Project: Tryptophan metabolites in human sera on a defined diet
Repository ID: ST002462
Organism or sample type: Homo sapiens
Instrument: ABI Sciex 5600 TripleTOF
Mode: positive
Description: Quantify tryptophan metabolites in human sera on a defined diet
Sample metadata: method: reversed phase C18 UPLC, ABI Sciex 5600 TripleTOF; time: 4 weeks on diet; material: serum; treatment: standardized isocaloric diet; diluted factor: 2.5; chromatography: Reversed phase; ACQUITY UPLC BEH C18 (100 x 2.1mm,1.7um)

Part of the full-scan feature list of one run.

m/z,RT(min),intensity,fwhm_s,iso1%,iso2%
410.810,19.05,2.9e2,9,60,-
262.281,19.05,2.6e2,16,-,-
391.819,19.05,2.5e2,16,-,-
368.356,19.05,2.3e2,14,-,-
379.291,19.05,2.2e2,16,-,-
339.201,19.05,2.1e2,9,-,-
222.204,19.05,2.1e2,11,-,-
423.820,19.05,2.0e2,23,-,-
299.326,19.05,1.9e2,32,-,-
349.223,19.05,1.9e2,25,-,-
343.231,19.05,1.8e2,7,-,-
407.390,19.05,1.6e2,76,-,-
397.799,19.05,1.6e2,34,-,-
372.790,19.05,1.6e2,7,-,-
398.304,19.05,1.6e2,23,-,-
181.177,19.05,1.5e2,14,-,-
447.392,19.05,1.4e2,18,-,-
416.326,19.05,1.3e2,7,-,-
227.188,19.05,1.3e2,9,-,-
426.369,19.05,1.3e2,16,-,-
239.262,19.05,1.2e2,14,-,-
185.096,19.05,1.1e2,23,-,-
415.821,19.05,1.1e2,14,-,-
271.293,19.05,1.0e2,21,-,-
417.332,19.05,9.9e1,9,-,-
402.816,19.05,9.7e1,32,-,-
385.880,19.05,9.5e1,25,-,-
297.312,19.05,9.2e1,14,-,-
350.835,19.05,8.6e1,39,-,-
308.328,19.05,8.4e1,11,-,-
171.117,19.05,8.1e1,120,-,-
341.131,19.05,7.9e1,60,-,-
393.250,19.05,7.5e1,18,-,-
405.830,19.05,6.8e1,18,-,-
123.091,19.05,6.6e1,60,-,-
310.350,19.05,4.7e1,14,-,-
361.208,19.05,4.3e1,14,-,-
208.191,19.09,6.4e2,9,24,-
244.217,19.09,6.1e2,14,-,-
211.191,19.09,5.9e2,14,-,-
173.149,19.09,5.4e2,11,15,-
191.162,19.09,5.0e2,14,-,-
193.178,19.09,4.2e2,11,21,-
266.201,19.09,3.6e2,11,-,-
198.205,19.09,3.3e2,14,-,-
431.433,19.09,2.9e2,11,41,-
406.338,19.09,2.4e2,11,-,-
175.164,19.09,2.4e2,18,-,-
424.328,19.09,2.3e2,21,-,-
163.164,19.09,2.1e2,11,-,-
192.167,19.09,1.3e2,14,-,-
95.093,19.09,1.3e2,16,-,-
443.383,19.09,1.2e2,23,-,-
109.110,19.09,9.9e1,11,-,-
214.202,19.09,8.6e1,11,-,-
149.146,19.09,7.6e1,14,-,-
107.094,19.09,6.5e1,18,-,-
81.076,19.09,6.4e1,11,-,-
147.129,19.09,6.0e1,37,-,-
257.203,19.09,5.9e1,28,-,-
151.126,19.09,5.9e1,18,-,-
179.161,19.09,5.1e1,23,-,-
97.072,19.09,4.5e1,41,-,-
91.021,19.09,2.9e1,14,-,-
217.127,19.13,4.6e2,9,-,-
398.888,19.13,4.6e2,11,-,-
335.163,19.13,4.0e2,16,-,-
351.324,19.13,3.2e2,16,38,-
212.193,19.13,2.5e2,9,-,-
362.309,19.13,2.2e2,11,-,-
114.101,19.13,2.0e2,16,-,-
219.197,19.13,1.9e2,11,-,-
111.089,19.13,8.9e1,11,-,-
144.010,19.13,8.5e1,41,-,-
93.077,19.13,8.1e1,14,-,-
215.147,19.17,6.6e1,39,-,-
135.128,19.17,6.0e1,28,-,-
207.157,19.17,3.9e1,16,-,-
97.961,19.24,6.6e1,34,-,-
178.140,19.24,3.8e1,32,-,-
126.973,19.32,1.7e2,18,-,-
140.080,19.32,8.6e1,21,-,-
138.988,19.32,6.8e1,23,-,-
194.137,19.32,6.2e1,51,-,-
179.125,19.32,3.2e1,18,-,-
139.087,19.32,2.9e1,16,-,-
155.121,19.32,2.9e1,37,-,-
108.970,19.40,6.7e1,37,-,-
122.030,19.40,3.3e1,23,-,-
106.014,19.40,3.3e1,30,-,-
52.009,19.40,2.2e1,25,-,-
98.969,19.44,6.1e2,9,-,-
102.021,19.44,5.1e2,9,-,-
141.972,19.44,4.8e2,11,-,-
190.952,19.44,4.8e2,11,-,-
208.965,19.44,4.7e2,9,-,-
116.985,19.44,3.7e2,9,-,-
100.965,19.44,3.7e2,9,-,-
117.970,19.44,3.5e2,11,-,-
147.038,19.44,3.5e2,11,-,-
